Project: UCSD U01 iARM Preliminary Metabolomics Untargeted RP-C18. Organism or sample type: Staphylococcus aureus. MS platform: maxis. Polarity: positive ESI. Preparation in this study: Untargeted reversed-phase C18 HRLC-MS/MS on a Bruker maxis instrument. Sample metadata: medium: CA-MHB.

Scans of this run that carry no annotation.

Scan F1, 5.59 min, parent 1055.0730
peaks <- data.frame(MZ = c(200.139, 211.145, 228.135, 245.112, 246.114, 308.194, 325.186, 342.180, 355.159, 373.172, 455.262, 583.323, 584.329, 638.350, 818.962, 819.452, 819.960, 827.428, 828.434, 849.405, 932.506, 941.007, 941.512, 942.013, 942.512, 1032.603, 1052.588, 1055.071),
  abundance = c(22, 8, 20, 100, 17, 13, 8, 12, 9, 8, 16, 37, 15, 7, 8, 11, 8, 41, 22, 13, 10, 40, 42, 27, 9, 7, 8, 10))

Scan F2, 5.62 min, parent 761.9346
peaks <- data.frame(MZ = c(147.078, 155.082, 169.132, 183.150, 197.127, 211.141, 213.159, 226.118, 229.154, 230.114, 230.160, 244.129, 245.129, 252.134, 261.122, 263.139, 286.174, 310.211, 325.186, 337.221, 360.189, 361.195, 365.214, 383.227, 384.232, 464.283, 488.249, 577.364),
  abundance = c(23, 14, 21, 10, 12, 14, 13, 25, 69, 8, 10, 100, 32, 10, 11, 20, 13, 13, 21, 15, 11, 10, 8, 36, 8, 8, 10, 8))

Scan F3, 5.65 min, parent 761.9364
peaks <- data.frame(MZ = c(126.053, 147.076, 169.135, 183.148, 197.126, 199.105, 211.146, 212.103, 215.137, 217.135, 226.117, 229.154, 230.155, 233.125, 244.128, 245.132, 263.136, 310.217, 321.154, 324.224, 337.224, 344.184, 360.190, 361.190, 365.219, 376.190, 383.228, 435.295),
  abundance = c(10, 24, 9, 24, 11, 11, 22, 9, 10, 10, 13, 28, 13, 11, 100, 36, 11, 9, 10, 10, 17, 17, 17, 13, 14, 10, 28, 11))

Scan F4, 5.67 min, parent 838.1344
peaks <- data.frame(MZ = c(120.081, 169.133, 183.149, 217.133, 226.117, 229.155, 230.112, 244.132, 245.113, 246.115, 337.223, 340.161, 342.180, 365.214, 455.267, 457.209, 472.293, 559.282, 583.320, 620.338, 625.369, 638.349, 653.355, 793.421, 794.421, 821.420, 822.421, 823.426),
  abundance = c(23, 14, 27, 12, 20, 13, 25, 13, 100, 26, 16, 16, 19, 14, 16, 14, 14, 12, 47, 13, 13, 14, 23, 16, 13, 89, 24, 17))

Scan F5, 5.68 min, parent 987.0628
peaks <- data.frame(MZ = c(120.078, 148.060, 197.125, 209.090, 245.113, 246.115, 342.175, 344.175, 355.159, 365.215, 373.167, 427.276, 455.262, 472.288, 555.329, 583.320, 584.326, 585.327, 609.339, 620.275, 638.350, 682.384, 827.428, 828.440, 843.411, 956.490, 984.483, 985.487),
  abundance = c(6, 6, 13, 6, 100, 12, 9, 8, 13, 6, 11, 10, 12, 6, 7, 24, 23, 5, 7, 6, 5, 7, 29, 9, 6, 6, 12, 10))

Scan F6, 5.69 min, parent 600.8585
peaks <- data.frame(MZ = c(110.073, 127.086, 136.076, 155.081, 183.148, 197.128, 211.146, 217.133, 223.152, 229.154, 230.158, 234.123, 245.128, 251.151, 279.144, 284.140, 287.170, 342.184, 348.201, 365.218, 371.210, 383.227, 392.227, 399.200, 400.204, 433.291, 461.287, 467.269),
  abundance = c(30, 29, 9, 27, 16, 4, 9, 15, 14, 100, 14, 4, 6, 13, 10, 7, 5, 5, 11, 4, 6, 10, 13, 6, 4, 5, 11, 4))

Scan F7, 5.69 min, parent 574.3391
peaks <- data.frame(MZ = c(86.099, 110.074, 116.071, 126.056, 181.099, 183.149, 211.144, 212.105, 215.139, 216.141, 217.132, 223.153, 229.152, 243.154, 246.159, 251.151, 268.202, 280.200, 287.177, 296.197, 308.193, 309.156, 313.190, 343.716, 381.247, 391.235, 409.246, 537.293),
  abundance = c(14, 9, 10, 10, 10, 27, 21, 12, 100, 11, 11, 14, 25, 12, 9, 14, 36, 10, 16, 14, 16, 9, 10, 10, 9, 10, 16, 17))

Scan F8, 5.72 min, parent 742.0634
peaks <- data.frame(MZ = c(86.099, 126.056, 141.102, 155.118, 169.134, 183.114, 183.150, 195.114, 199.107, 200.139, 201.143, 211.143, 217.132, 227.103, 228.134, 229.155, 230.113, 312.195, 325.184, 344.180, 474.741, 475.239, 634.002, 638.346, 666.018, 666.352, 666.686, 667.021),
  abundance = c(7, 11, 12, 21, 7, 24, 13, 9, 5, 100, 16, 11, 7, 6, 12, 8, 9, 7, 7, 11, 8, 9, 5, 9, 10, 19, 17, 6))

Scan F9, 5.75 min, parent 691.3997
peaks <- data.frame(MZ = c(120.081, 169.134, 183.148, 195.114, 197.127, 199.108, 211.145, 217.133, 227.103, 229.118, 229.154, 245.128, 247.130, 308.196, 342.181, 344.181, 358.211, 391.229, 409.246, 422.284, 427.267, 455.263, 472.292, 486.271, 537.296, 583.322, 584.323, 638.350),
  abundance = c(41, 24, 42, 28, 20, 53, 23, 37, 85, 33, 21, 62, 28, 27, 76, 100, 23, 20, 22, 20, 31, 45, 32, 23, 22, 78, 34, 24))

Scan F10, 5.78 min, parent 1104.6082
peaks <- data.frame(MZ = c(183.151, 199.107, 200.139, 227.103, 228.135, 229.122, 308.196, 325.188, 342.181, 344.181, 345.185, 454.228, 455.267, 519.295, 583.324, 611.364, 638.350, 818.953, 926.497, 927.499, 948.475, 949.483, 990.544, 991.045, 991.547, 992.543, 1032.602, 1104.607),
  abundance = c(9, 9, 36, 30, 20, 12, 21, 9, 11, 100, 31, 12, 12, 8, 24, 10, 11, 11, 28, 12, 15, 9, 29, 60, 26, 11, 9, 10))

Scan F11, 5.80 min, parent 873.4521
peaks <- data.frame(MZ = c(101.072, 172.116, 195.113, 199.109, 226.118, 227.103, 295.176, 319.181, 323.169, 342.179, 344.181, 347.178, 348.178, 360.183, 382.207, 392.193, 410.201, 428.215, 430.226, 444.228, 453.242, 473.275, 527.281, 528.284, 529.284, 583.322, 653.363, 873.455),
  abundance = c(3, 10, 3, 5, 9, 4, 3, 9, 9, 4, 11, 18, 4, 3, 3, 3, 6, 3, 10, 3, 3, 3, 100, 30, 6, 6, 4, 16))

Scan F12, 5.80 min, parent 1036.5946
peaks <- data.frame(MZ = c(199.108, 211.142, 227.103, 229.115, 247.126, 342.177, 343.183, 344.181, 344.239, 345.184, 346.187, 454.228, 455.259, 456.264, 472.240, 472.289, 473.241, 555.327, 583.321, 584.323, 585.329, 638.354, 639.349, 650.387, 751.429, 926.494, 927.499, 928.501),
  abundance = c(10, 5, 32, 14, 9, 9, 4, 100, 4, 24, 4, 4, 13, 5, 12, 5, 6, 4, 34, 19, 7, 7, 4, 5, 10, 31, 17, 4))

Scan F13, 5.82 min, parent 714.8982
peaks <- data.frame(MZ = c(127.089, 132.110, 155.082, 156.083, 171.151, 183.149, 197.131, 213.125, 213.156, 226.157, 229.153, 230.157, 244.127, 261.128, 273.160, 286.174, 296.198, 302.147, 326.203, 342.177, 383.227, 441.250, 530.309, 576.320, 604.308, 606.330, 649.331, 712.455),
  abundance = c(25, 12, 77, 13, 13, 37, 18, 14, 11, 10, 100, 14, 12, 14, 12, 16, 11, 16, 11, 19, 61, 23, 11, 14, 35, 12, 13, 10))

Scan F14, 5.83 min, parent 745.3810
peaks <- data.frame(MZ = c(86.097, 167.119, 169.131, 183.148, 197.129, 199.107, 209.094, 211.072, 227.101, 229.154, 230.158, 244.131, 314.170, 324.157, 325.160, 342.167, 342.208, 344.184, 350.168, 358.195, 360.193, 368.181, 369.181, 386.188, 445.213, 499.221, 504.285, 546.327),
  abundance = c(6, 6, 4, 7, 5, 11, 7, 5, 11, 100, 15, 7, 8, 18, 5, 11, 4, 5, 7, 5, 20, 21, 10, 10, 5, 8, 5, 5))

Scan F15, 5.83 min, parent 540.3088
peaks <- data.frame(MZ = c(116.069, 136.079, 155.082, 183.149, 187.106, 197.130, 211.146, 212.142, 213.085, 217.134, 229.154, 233.132, 240.168, 245.128, 252.136, 279.165, 284.162, 312.153, 337.222, 338.225, 365.218, 367.158, 395.261, 399.199, 409.211, 429.213, 466.227, 475.215),
  abundance = c(20, 57, 43, 95, 48, 23, 20, 33, 100, 50, 43, 26, 35, 88, 21, 29, 56, 53, 29, 21, 28, 23, 24, 20, 31, 20, 21, 29))

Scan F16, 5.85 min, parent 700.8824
peaks <- data.frame(MZ = c(86.095, 120.081, 155.083, 173.128, 183.148, 184.150, 209.095, 211.143, 212.148, 215.137, 217.133, 226.155, 229.116, 229.155, 230.155, 244.127, 245.123, 247.130, 252.134, 254.146, 286.172, 296.197, 302.147, 360.196, 383.225, 512.286, 638.355, 644.015),
  abundance = c(15, 19, 29, 13, 46, 12, 14, 23, 14, 15, 18, 12, 15, 100, 19, 19, 14, 14, 12, 15, 20, 12, 14, 11, 31, 13, 20, 14))

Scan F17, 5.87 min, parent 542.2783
peaks <- data.frame(MZ = c(119.049, 120.081, 136.076, 137.079, 138.128, 155.082, 167.084, 183.151, 187.107, 188.144, 211.144, 213.086, 217.134, 229.154, 230.156, 233.128, 240.169, 245.126, 252.137, 284.159, 285.195, 286.198, 312.157, 313.190, 337.220, 365.217, 444.283, 475.214),
  abundance = c(11, 18, 54, 10, 100, 24, 11, 31, 20, 35, 11, 34, 30, 41, 10, 12, 19, 14, 14, 32, 99, 29, 17, 27, 25, 14, 18, 20))

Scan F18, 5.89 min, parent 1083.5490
peaks <- data.frame(MZ = c(135.012, 155.080, 187.107, 215.141, 229.155, 245.131, 312.148, 337.220, 360.183, 365.218, 475.210, 528.276, 563.269, 583.316, 609.334, 676.354, 685.364, 691.337, 711.317, 719.333, 719.422, 736.399, 761.403, 839.430, 1055.562, 1056.553, 1066.524, 1083.552),
  abundance = c(11, 15, 17, 11, 12, 10, 13, 22, 13, 19, 13, 11, 10, 14, 20, 12, 11, 10, 9, 22, 10, 9, 15, 20, 25, 10, 11, 100))

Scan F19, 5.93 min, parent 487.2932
peaks <- data.frame(MZ = c(89.043, 98.097, 103.053, 122.092, 124.118, 140.108, 154.162, 167.120, 172.116, 173.117, 174.114, 183.150, 211.179, 212.183, 218.099, 237.200, 243.168, 261.148, 285.199, 286.199, 298.103, 298.165, 306.126, 313.194, 359.234, 361.000, 470.319, 487.288),
  abundance = c(8, 13, 5, 4, 4, 5, 11, 5, 100, 14, 7, 10, 5, 6, 5, 5, 4, 5, 30, 5, 4, 5, 4, 7, 4, 4, 5, 5))

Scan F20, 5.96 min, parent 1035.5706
peaks <- data.frame(MZ = c(98.058, 197.128, 200.138, 245.112, 246.117, 308.197, 342.180, 344.180, 355.163, 373.168, 455.265, 496.307, 509.304, 537.304, 555.332, 583.320, 584.326, 638.352, 683.394, 827.428, 828.434, 829.429, 834.472, 848.457, 849.456, 933.551, 1032.607, 1033.616),
  abundance = c(8, 12, 9, 100, 23, 20, 18, 11, 12, 10, 8, 8, 8, 12, 8, 50, 12, 23, 8, 41, 15, 8, 13, 14, 11, 9, 13, 13))

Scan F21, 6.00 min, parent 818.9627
peaks <- data.frame(MZ = c(120.083, 155.085, 183.151, 199.106, 209.091, 217.131, 227.101, 228.104, 229.117, 229.155, 244.129, 247.131, 310.209, 326.170, 342.180, 344.180, 345.185, 373.221, 409.276, 455.224, 472.290, 555.323, 583.319, 584.327, 611.344, 612.354, 682.432, 710.427),
  abundance = c(19, 12, 13, 25, 12, 9, 53, 12, 20, 13, 11, 12, 16, 10, 13, 100, 18, 9, 10, 9, 10, 9, 33, 17, 14, 11, 15, 24))

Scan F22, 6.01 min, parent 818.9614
peaks <- data.frame(MZ = c(120.080, 155.081, 167.117, 183.150, 195.109, 199.109, 211.146, 227.103, 229.152, 230.116, 233.161, 242.151, 245.126, 281.221, 310.214, 311.211, 344.181, 345.181, 404.234, 454.224, 455.261, 512.286, 540.310, 555.320, 583.327, 612.352, 683.432, 710.425),
  abundance = c(29, 50, 20, 59, 20, 37, 22, 100, 23, 32, 19, 19, 19, 27, 30, 19, 96, 31, 29, 38, 20, 19, 23, 26, 43, 22, 24, 51))

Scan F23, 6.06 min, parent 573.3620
peaks <- data.frame(MZ = c(98.098, 110.070, 121.066, 148.074, 154.159, 155.163, 177.107, 183.149, 190.206, 199.072, 204.138, 205.141, 229.155, 229.204, 230.160, 232.130, 236.118, 259.181, 317.221, 318.223, 319.232, 345.215, 351.183, 410.296, 451.736, 484.833, 497.747, 569.756),
  abundance = c(4, 5, 9, 5, 35, 5, 4, 6, 3, 8, 82, 21, 54, 4, 17, 5, 3, 5, 100, 21, 5, 11, 4, 3, 4, 4, 4, 4))

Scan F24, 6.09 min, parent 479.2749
peaks <- data.frame(MZ = c(93.049, 110.077, 120.083, 127.085, 131.049, 136.079, 140.144, 141.146, 155.081, 156.091, 183.147, 204.138, 205.143, 217.134, 229.154, 245.128, 246.131, 249.172, 274.161, 286.174, 303.056, 303.205, 304.210, 331.201, 332.199, 342.187, 399.202, 400.202),
  abundance = c(5, 9, 19, 7, 7, 8, 100, 5, 12, 8, 14, 60, 10, 47, 38, 41, 5, 5, 7, 8, 6, 95, 16, 40, 10, 6, 7, 5))

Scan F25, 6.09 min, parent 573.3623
peaks <- data.frame(MZ = c(84.091, 87.059, 116.073, 121.062, 130.068, 154.160, 166.994, 178.879, 184.150, 199.071, 204.138, 205.142, 227.152, 229.154, 230.156, 232.085, 232.131, 250.096, 263.141, 317.221, 318.221, 319.239, 345.216, 347.064, 355.166, 367.682, 468.571, 566.336),
  abundance = c(7, 7, 11, 7, 10, 18, 6, 6, 6, 10, 100, 18, 6, 58, 11, 6, 8, 9, 8, 47, 21, 6, 13, 6, 6, 6, 6, 6))

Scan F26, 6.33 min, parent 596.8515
peaks <- data.frame(MZ = c(84.049, 101.073, 120.080, 140.143, 183.116, 195.111, 199.108, 209.088, 217.138, 217.162, 227.104, 229.118, 239.212, 245.127, 247.128, 267.206, 330.215, 342.180, 344.180, 355.172, 358.210, 427.272, 455.262, 456.265, 472.290, 555.336, 583.319, 584.327),
  abundance = c(23, 41, 64, 71, 31, 47, 82, 24, 28, 23, 28, 31, 100, 29, 32, 45, 26, 78, 69, 22, 24, 22, 50, 30, 28, 32, 34, 40))

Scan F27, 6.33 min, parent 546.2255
peaks <- data.frame(MZ = c(126.169, 131.027, 143.045, 146.103, 155.082, 171.043, 172.047, 199.075, 199.110, 200.038, 200.078, 205.048, 218.869, 227.058, 227.088, 229.169, 256.095, 273.962, 300.067, 326.208, 328.196, 397.805, 415.128, 415.181, 436.189, 451.107, 460.124, 544.287),
  abundance = c(4, 4, 4, 5, 6, 25, 5, 100, 4, 4, 13, 4, 4, 6, 4, 8, 19, 5, 7, 4, 4, 4, 4, 4, 4, 4, 4, 4))

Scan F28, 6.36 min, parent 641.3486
peaks <- data.frame(MZ = c(120.079, 121.086, 131.066, 160.042, 177.102, 183.112, 199.076, 199.107, 209.089, 213.137, 227.104, 229.128, 245.116, 309.915, 310.192, 314.191, 317.177, 342.180, 344.182, 424.178, 454.227, 455.262, 472.295, 483.814, 518.010, 555.326, 584.323, 595.789),
  abundance = c(57, 27, 32, 36, 29, 37, 41, 61, 33, 43, 61, 76, 35, 29, 54, 28, 28, 100, 72, 28, 33, 36, 29, 27, 27, 28, 45, 27))

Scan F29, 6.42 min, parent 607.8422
peaks <- data.frame(MZ = c(98.100, 126.058, 140.144, 141.152, 175.052, 177.020, 199.110, 227.101, 239.212, 240.214, 257.168, 267.205, 282.227, 303.229, 334.252, 342.186, 344.175, 420.967, 425.707, 427.275, 432.795, 449.255, 457.696, 474.739, 475.243, 494.215, 583.321, 584.327),
  abundance = c(10, 11, 100, 18, 11, 11, 25, 11, 99, 11, 11, 34, 11, 11, 11, 11, 16, 12, 12, 10, 11, 10, 11, 34, 25, 13, 17, 13))

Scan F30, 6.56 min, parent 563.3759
peaks <- data.frame(MZ = c(101.069, 101.999, 106.058, 117.000, 135.005, 136.086, 147.078, 169.130, 171.020, 171.148, 214.145, 217.134, 228.132, 286.201, 337.104, 346.124, 361.227, 366.939, 407.270, 411.045, 427.261, 476.249, 481.844, 493.830, 507.212, 529.433, 561.318, 563.375),
  abundance = c(11, 9, 15, 11, 10, 11, 13, 11, 11, 12, 12, 10, 13, 13, 10, 10, 10, 11, 12, 14, 13, 12, 10, 14, 15, 10, 11, 100))

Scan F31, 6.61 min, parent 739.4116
peaks <- data.frame(MZ = c(183.153, 184.150, 190.947, 213.119, 229.155, 230.164, 231.161, 246.821, 253.113, 273.133, 297.201, 301.131, 321.172, 342.239, 352.093, 397.199, 398.185, 398.261, 399.180, 462.279, 483.289, 490.778, 554.795, 582.909, 600.339, 621.070, 622.028, 641.019),
  abundance = c(10, 8, 10, 9, 100, 11, 10, 8, 9, 19, 9, 54, 10, 8, 9, 9, 14, 9, 14, 11, 10, 9, 8, 9, 9, 9, 10, 9))

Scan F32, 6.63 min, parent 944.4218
peaks <- data.frame(MZ = c(127.091, 155.080, 160.042, 171.044, 199.075, 200.083, 217.137, 218.139, 229.155, 230.156, 245.130, 246.134, 256.097, 274.159, 302.151, 313.115, 376.222, 410.169, 415.132, 473.275, 474.272, 529.244, 530.248, 530.296, 531.300, 557.234, 558.246, 944.414),
  abundance = c(6, 12, 8, 13, 83, 15, 12, 7, 100, 18, 7, 6, 33, 22, 16, 14, 9, 12, 12, 18, 6, 13, 9, 44, 18, 19, 9, 8))

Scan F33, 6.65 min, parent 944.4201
peaks <- data.frame(MZ = c(155.080, 171.046, 199.076, 200.079, 217.132, 229.155, 230.161, 256.097, 257.097, 274.155, 302.142, 313.120, 376.222, 382.182, 399.203, 410.171, 415.133, 456.149, 473.270, 474.275, 484.374, 529.240, 530.236, 530.295, 531.295, 785.383, 786.390, 792.894),
  abundance = c(10, 7, 48, 14, 7, 100, 18, 22, 8, 9, 14, 13, 12, 8, 7, 12, 7, 5, 14, 11, 6, 10, 6, 23, 10, 7, 7, 6))

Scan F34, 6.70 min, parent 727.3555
peaks <- data.frame(MZ = c(107.031, 116.923, 143.056, 164.045, 183.150, 211.143, 212.147, 213.140, 229.147, 239.210, 244.158, 258.911, 261.081, 314.908, 326.210, 360.193, 374.161, 375.160, 392.833, 402.155, 402.211, 411.376, 431.324, 466.224, 491.880, 499.213, 644.009, 674.714),
  abundance = c(7, 6, 6, 6, 40, 37, 12, 6, 7, 6, 6, 8, 7, 6, 15, 6, 100, 16, 7, 23, 6, 8, 6, 6, 6, 9, 13, 6))

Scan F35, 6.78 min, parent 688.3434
peaks <- data.frame(MZ = c(96.961, 116.072, 116.094, 182.097, 183.149, 184.149, 194.116, 195.109, 211.145, 212.143, 226.115, 229.153, 244.130, 250.071, 262.977, 267.085, 268.071, 295.941, 324.175, 326.205, 327.209, 335.151, 336.156, 363.142, 364.150, 365.152, 460.197, 573.288),
  abundance = c(9, 17, 10, 12, 100, 17, 10, 12, 70, 10, 10, 42, 10, 12, 10, 15, 54, 11, 11, 29, 27, 99, 28, 48, 27, 12, 13, 14))

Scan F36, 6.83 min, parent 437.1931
peaks <- data.frame(MZ = c(82.945, 118.009, 141.075, 145.105, 146.981, 169.102, 172.947, 172.991, 174.871, 177.073, 180.932, 194.003, 211.064, 219.181, 224.963, 228.904, 231.002, 267.103, 277.177, 279.937, 304.133, 316.890, 317.375, 319.113, 380.031, 389.318, 396.264, 437.192),
  abundance = c(9, 14, 9, 11, 9, 9, 8, 10, 16, 11, 8, 12, 8, 10, 11, 9, 10, 11, 8, 9, 11, 9, 11, 8, 8, 8, 9, 100))

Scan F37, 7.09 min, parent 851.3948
peaks <- data.frame(MZ = c(125.096, 211.087, 216.923, 229.145, 238.009, 260.940, 289.858, 301.998, 316.264, 323.331, 407.013, 409.298, 437.193, 437.955, 438.197, 439.254, 524.909, 577.211, 591.353, 617.824, 644.830, 646.037, 653.013, 705.090, 722.831, 725.072, 764.933, 832.097),
  abundance = c(8, 9, 9, 10, 8, 10, 10, 9, 8, 10, 8, 11, 100, 10, 22, 10, 8, 10, 8, 11, 8, 10, 12, 9, 9, 9, 11, 10))

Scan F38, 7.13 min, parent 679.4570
peaks <- data.frame(MZ = c(90.997, 113.001, 115.075, 115.109, 143.103, 155.017, 178.985, 189.149, 251.209, 326.204, 326.351, 358.869, 364.715, 396.791, 430.020, 433.825, 437.196, 448.177, 468.782, 508.130, 514.870, 526.751, 527.490, 561.101, 582.990, 659.424, 672.500, 679.460),
  abundance = c(4, 4, 5, 5, 5, 5, 5, 5, 5, 4, 4, 4, 5, 4, 4, 4, 4, 6, 4, 4, 4, 4, 5, 4, 4, 4, 4, 100))

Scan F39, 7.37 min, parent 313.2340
peaks <- data.frame(MZ = c(95.087, 111.047, 114.973, 117.069, 121.106, 135.118, 145.019, 149.062, 151.070, 154.063, 155.094, 181.079, 184.117, 193.126, 196.985, 197.102, 206.911, 209.116, 225.044, 231.153, 236.986, 250.926, 250.970, 262.719, 295.186, 297.294, 310.903, 313.234),
  abundance = c(4, 4, 7, 5, 7, 4, 5, 11, 5, 5, 4, 5, 5, 5, 4, 4, 5, 5, 5, 5, 5, 5, 4, 5, 4, 4, 6, 100))

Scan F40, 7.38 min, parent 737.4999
peaks <- data.frame(MZ = c(175.142, 176.061, 200.108, 208.206, 216.142, 254.154, 260.808, 280.842, 290.271, 290.946, 312.197, 319.031, 436.990, 505.387, 524.632, 526.067, 547.789, 551.511, 560.235, 560.325, 569.097, 622.249, 623.991, 625.089, 658.445, 665.036, 688.175, 737.501),
  abundance = c(4, 5, 5, 4, 4, 5, 4, 4, 4, 4, 4, 4, 4, 3, 3, 4, 4, 5, 4, 3, 3, 4, 4, 4, 4, 4, 4, 100))

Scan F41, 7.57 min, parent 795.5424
peaks <- data.frame(MZ = c(85.106, 117.097, 149.018, 151.014, 360.132, 368.991, 398.158, 408.181, 453.703, 523.781, 549.121, 572.826, 603.046, 607.553, 614.779, 671.923, 711.015, 715.022, 727.403, 732.919, 734.314, 751.991, 755.058, 760.344, 765.461, 792.446, 793.623, 795.545),
  abundance = c(5, 5, 4, 4, 5, 4, 4, 5, 5, 5, 4, 4, 4, 5, 5, 4, 5, 4, 5, 4, 4, 5, 4, 4, 4, 4, 4, 100))

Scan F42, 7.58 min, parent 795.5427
peaks <- data.frame(MZ = c(116.916, 117.090, 146.012, 176.132, 215.132, 241.148, 241.896, 255.106, 323.224, 347.268, 383.251, 420.938, 432.824, 442.033, 471.104, 529.364, 541.896, 548.310, 559.078, 564.974, 617.325, 617.829, 653.760, 659.848, 728.465, 791.820, 792.984, 795.545),
  abundance = c(9, 9, 7, 7, 8, 10, 7, 9, 7, 7, 6, 7, 7, 9, 7, 8, 8, 8, 8, 7, 8, 7, 7, 7, 7, 7, 7, 100))

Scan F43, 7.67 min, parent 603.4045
peaks <- data.frame(MZ = c(90.977, 128.063, 133.090, 136.077, 140.898, 151.073, 167.977, 173.122, 175.018, 197.027, 198.861, 233.189, 234.131, 248.805, 251.058, 283.166, 284.033, 296.232, 304.233, 306.829, 320.901, 351.001, 428.229, 557.308, 561.374, 569.064, 581.379, 603.405),
  abundance = c(6, 7, 5, 7, 6, 7, 6, 7, 6, 7, 5, 6, 9, 8, 6, 6, 6, 6, 7, 6, 6, 6, 6, 6, 6, 5, 6, 100))

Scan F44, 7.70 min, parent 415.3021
peaks <- data.frame(MZ = c(82.947, 107.084, 119.088, 120.088, 132.888, 135.010, 144.063, 147.073, 163.036, 163.105, 164.938, 198.103, 243.177, 254.246, 256.957, 258.911, 260.093, 278.854, 295.193, 316.929, 320.730, 324.326, 330.881, 357.150, 357.205, 393.980, 396.348, 415.302),
  abundance = c(10, 9, 10, 11, 8, 10, 9, 10, 13, 11, 12, 12, 10, 9, 11, 12, 12, 9, 9, 10, 10, 13, 9, 9, 10, 9, 9, 100))

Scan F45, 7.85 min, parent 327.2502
peaks <- data.frame(MZ = c(90.020, 107.061, 123.061, 129.076, 135.005, 150.078, 153.090, 154.068, 183.094, 186.220, 186.241, 193.071, 200.196, 206.009, 208.200, 212.151, 223.104, 228.177, 232.988, 244.127, 262.133, 276.694, 283.149, 283.313, 284.301, 285.114, 311.864, 327.249),
  abundance = c(4, 8, 6, 8, 9, 5, 6, 5, 8, 14, 7, 9, 4, 8, 5, 8, 6, 6, 8, 4, 7, 4, 5, 7, 5, 5, 5, 100))

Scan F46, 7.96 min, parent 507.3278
peaks <- data.frame(MZ = c(129.055, 140.019, 155.073, 156.074, 164.925, 165.835, 171.061, 180.996, 190.069, 215.099, 218.111, 228.168, 246.106, 259.118, 284.083, 342.708, 345.241, 366.194, 380.850, 381.189, 392.384, 421.217, 421.697, 463.165, 504.276, 504.901, 505.328, 507.327),
  abundance = c(3, 3, 3, 2, 2, 3, 4, 3, 2, 2, 3, 2, 3, 2, 3, 3, 4, 2, 3, 3, 2, 3, 2, 3, 2, 2, 3, 100))

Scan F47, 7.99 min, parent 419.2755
peaks <- data.frame(MZ = c(85.047, 115.966, 126.025, 128.088, 135.116, 144.042, 161.137, 166.943, 178.127, 182.062, 183.091, 200.922, 209.062, 226.953, 252.134, 253.123, 278.131, 288.113, 303.201, 312.250, 330.164, 341.164, 345.005, 353.180, 355.308, 363.165, 395.228, 419.277),
  abundance = c(10, 12, 9, 11, 12, 11, 12, 9, 11, 9, 15, 10, 12, 13, 11, 12, 9, 17, 9, 11, 9, 10, 11, 10, 11, 9, 10, 100))

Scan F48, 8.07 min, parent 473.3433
peaks <- data.frame(MZ = c(107.069, 122.077, 150.041, 157.096, 175.134, 177.052, 184.887, 189.035, 220.106, 233.131, 235.014, 251.043, 253.173, 262.226, 277.140, 283.081, 290.899, 294.934, 311.254, 322.349, 338.877, 372.781, 385.172, 404.238, 425.294, 433.201, 466.487, 473.344),
  abundance = c(7, 5, 6, 6, 5, 6, 6, 7, 5, 5, 5, 5, 5, 8, 6, 5, 5, 5, 5, 5, 6, 5, 6, 5, 5, 5, 6, 100))

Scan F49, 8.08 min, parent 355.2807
peaks <- data.frame(MZ = c(109.102, 111.063, 112.042, 117.073, 128.963, 129.091, 131.050, 143.084, 148.087, 151.978, 158.970, 162.058, 177.227, 179.113, 217.084, 222.905, 223.044, 228.967, 230.137, 231.138, 239.112, 241.083, 252.873, 255.122, 275.891, 310.101, 313.291, 355.280),
  abundance = c(12, 8, 10, 8, 7, 9, 11, 12, 11, 8, 8, 8, 9, 8, 9, 7, 13, 10, 7, 7, 10, 10, 8, 11, 9, 8, 7, 100))

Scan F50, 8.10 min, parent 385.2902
peaks <- data.frame(MZ = c(121.104, 133.074, 140.078, 140.961, 155.084, 164.927, 167.089, 177.020, 205.097, 208.898, 210.046, 211.052, 212.203, 215.153, 223.103, 229.112, 230.851, 248.194, 253.138, 283.029, 284.958, 290.224, 327.153, 329.180, 354.840, 375.057, 383.263, 385.288),
  abundance = c(12, 9, 9, 7, 9, 8, 9, 15, 8, 8, 11, 8, 5, 8, 8, 6, 7, 8, 9, 6, 6, 9, 7, 7, 7, 7, 8, 100))

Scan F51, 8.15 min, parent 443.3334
peaks <- data.frame(MZ = c(169.025, 179.960, 184.925, 209.107, 222.154, 244.136, 276.171, 286.891, 302.056, 314.037, 323.260, 329.184, 337.174, 341.752, 357.297, 364.233, 369.331, 383.107, 385.177, 399.243, 403.344, 405.222, 423.389, 434.969, 436.073, 438.130, 441.314, 443.333),
  abundance = c(3, 2, 2, 2, 3, 2, 2, 2, 3, 2, 2, 3, 2, 2, 2, 2, 3, 2, 4, 3, 2, 3, 3, 3, 3, 3, 2, 100))
